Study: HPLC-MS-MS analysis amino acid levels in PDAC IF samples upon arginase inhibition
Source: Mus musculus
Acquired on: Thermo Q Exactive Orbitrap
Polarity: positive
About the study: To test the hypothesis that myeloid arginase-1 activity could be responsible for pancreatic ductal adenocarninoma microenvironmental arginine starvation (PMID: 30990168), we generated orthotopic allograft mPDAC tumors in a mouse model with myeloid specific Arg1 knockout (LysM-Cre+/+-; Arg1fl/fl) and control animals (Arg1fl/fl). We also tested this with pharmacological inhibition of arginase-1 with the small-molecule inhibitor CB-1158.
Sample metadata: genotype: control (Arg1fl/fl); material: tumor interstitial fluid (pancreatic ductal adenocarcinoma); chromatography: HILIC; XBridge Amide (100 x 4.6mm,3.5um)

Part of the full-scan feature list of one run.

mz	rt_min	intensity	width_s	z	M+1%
284.9719	6.38	7.7e4	7	-	-
316.9197	6.38	7.4e4	12	-	-
236.9151	6.38	6.5e4	13	-	-
393.2464	6.38	4.6e4	9	-	-
262.9780	6.38	4.4e4	6	-	-
239.9771	6.38	3.9e4	20	-	-
340.9698	6.38	3.9e4	7	-	-
204.9669	6.38	3.8e4	9	-	-
186.1484	6.38	3.5e4	29	-	-
242.0526	6.38	3.4e4	14	-	-
166.9507	6.38	3.1e4	6	-	-
171.1409	6.41	6.5e5	10	-	-
316.2336	6.41	5.6e4	10	-	-
296.9274	6.41	4.2e4	9	-	-
180.1589	6.41	3.5e4	22	-	-
203.1500	6.43	5.8e5	10	1	9
145.0970	6.43	2.1e5	12	-	-
136.1119	6.43	1.3e5	10	-	-
140.1433	6.43	8.5e4	10	-	-
380.2553	6.43	8.3e4	10	-	-
244.7866	6.43	5.2e4	39	-	-
330.2270	6.43	3.6e4	9	-	-
141.1385	6.43	3.5e4	29	-	-
111.0444	6.43	3.0e4	12	-	-
180.9870	6.43	2.9e4	9	-	-
302.1954	6.43	2.7e4	6	-	-
172.1468	6.46	6.0e5	10	1	8
184.1807	6.46	1.7e5	35	-	-
426.3205	6.46	1.6e5	7	1	25
478.1964	6.46	1.2e5	9	-	-
417.0832	6.46	1.2e5	7	-	-
153.1384	6.46	9.6e4	10	-	-
170.1090	6.46	6.9e4	8	-	-
321.1303	6.46	6.4e4	32	-	-
192.2308	6.46	6.3e4	33	-	-
260.7605	6.46	4.4e4	22	-	-
314.2431	6.46	4.2e4	10	-	-
394.3422	6.46	3.9e4	6	-	-
264.7552	6.46	3.1e4	20	-	-
296.1365	6.46	3.0e4	6	-	-
